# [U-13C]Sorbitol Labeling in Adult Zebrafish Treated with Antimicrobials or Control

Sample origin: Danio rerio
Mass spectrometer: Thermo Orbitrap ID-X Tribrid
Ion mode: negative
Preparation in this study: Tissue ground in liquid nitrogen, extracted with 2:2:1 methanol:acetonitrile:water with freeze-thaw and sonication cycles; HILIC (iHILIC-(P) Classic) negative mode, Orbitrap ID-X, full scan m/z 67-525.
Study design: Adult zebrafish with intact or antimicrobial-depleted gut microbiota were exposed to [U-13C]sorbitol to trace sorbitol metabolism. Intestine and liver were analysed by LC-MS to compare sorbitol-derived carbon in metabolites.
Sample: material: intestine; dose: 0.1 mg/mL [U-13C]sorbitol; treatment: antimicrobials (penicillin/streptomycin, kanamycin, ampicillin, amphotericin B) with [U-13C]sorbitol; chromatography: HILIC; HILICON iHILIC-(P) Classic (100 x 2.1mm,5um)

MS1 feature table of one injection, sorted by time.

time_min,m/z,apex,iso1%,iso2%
2.14,75.009,9.2e3,-,-
2.14,536.304,7.6e3,-,-
2.14,250.111,7.2e3,-,-
2.14,554.263,7.0e3,-,-
2.14,763.511,4.9e4,58,-
2.14,532.312,2.7e4,-,-
2.14,100.933,2.0e4,-,-
2.14,147.030,1.3e4,-,-
2.14,167.071,1.2e4,-,-
2.14,116.035,7.6e3,-,-
2.14,241.217,7.5e3,-,-
2.14,105.019,5.7e3,-,-
2.14,178.050,5.3e3,-,-
2.15,346.169,2.3e4,-,-
2.15,294.179,2.2e4,-,-
2.15,159.066,2.1e4,-,-
2.15,265.148,1.6e4,-,-
2.15,87.009,1.5e4,-,-
2.15,531.373,9.6e3,-,-
2.15,99.020,9.4e3,-,-
2.15,475.201,9.2e3,-,-
2.15,387.167,8.6e3,-,-
2.15,102.056,6.6e3,-,-
2.15,816.576,6.5e3,-,-
2.15,351.221,6.0e3,-,-
2.15,165.019,5.9e3,-,-
2.15,524.278,5.0e3,-,-
2.15,187.134,4.5e3,-,-
2.16,417.322,2.8e4,32,-
2.16,738.507,1.9e4,36,-
2.16,83.025,1.2e4,-,-
2.16,352.213,1.2e4,-,-
2.16,185.118,8.0e3,-,-
2.16,80.965,5.7e3,-,-
2.16,330.101,5.5e3,-,-
2.16,305.106,4.9e3,-,-
2.16,300.192,4.7e3,-,-
2.17,283.264,8.2e4,-,-
2.17,253.217,8.0e3,-,-
2.17,199.061,7.5e3,-,-
2.17,531.226,6.2e3,-,-
2.17,555.272,6.2e3,-,-
2.17,302.106,5.1e3,-,-
2.17,127.015,5.0e3,-,-
2.17,293.176,1.3e5,-,-
2.17,325.184,6.2e4,-,-
2.17,531.262,2.3e4,-,-
2.17,115.040,1.7e4,-,-
2.17,396.348,9.9e3,-,-
2.17,118.927,9.1e3,-,-
2.17,326.143,7.2e3,-,-
2.17,450.231,5.7e3,-,-
2.17,349.054,5.0e3,-,-
2.17,396.185,4.8e3,-,-
2.17,270.109,4.5e3,-,-
2.18,736.492,2.5e4,51,-
2.18,121.029,1.4e4,-,-
2.19,284.267,1.9e4,-,-
2.19,742.539,1.3e4,50,-
2.19,312.172,1.3e4,-,-
2.19,577.374,1.2e4,-,-
2.19,175.024,1.1e4,-,-
2.19,459.225,7.4e3,-,-
2.19,132.868,7.1e3,-,-
2.19,322.980,6.6e3,-,-
2.19,215.092,6.1e3,-,-
2.19,163.076,1.8e4,-,-
2.19,397.114,1.2e4,-,-
2.19,298.156,8.6e3,-,-
2.19,78.919,6.9e3,-,-
2.19,269.248,6.7e3,-,-
2.19,138.019,5.1e3,-,-
2.19,229.155,4.8e3,-,-
2.20,239.140,6.7e3,-,-
2.20,463.233,4.1e3,-,-
2.21,73.029,3.5e4,-,-
2.21,208.065,2.2e4,-,-
2.21,146.025,1.5e4,-,-
2.21,87.003,7.8e3,-,-
2.21,328.159,7.3e3,-,-
2.21,318.167,6.7e3,-,-
2.21,350.174,6.2e3,-,-
2.22,714.508,2.2e4,32,-
2.22,199.170,1.3e4,-,-
2.22,187.108,8.5e3,-,-
2.22,531.364,7.0e3,-,-
2.22,392.175,6.4e3,-,-
2.22,98.025,5.5e3,-,-
2.22,258.146,4.6e3,-,-
2.22,172.991,2.9e4,-,-
2.22,336.185,1.4e4,-,-
2.22,127.040,5.1e3,-,-
2.22,426.195,4.1e3,-,-
2.23,118.992,1.4e4,-,-
2.23,441.224,9.1e3,-,-
2.23,288.156,8.4e3,-,-
2.23,740.523,7.3e3,-,-
2.23,865.578,6.5e3,-,-
2.23,244.965,5.9e3,-,-
2.23,255.087,5.1e3,-,-
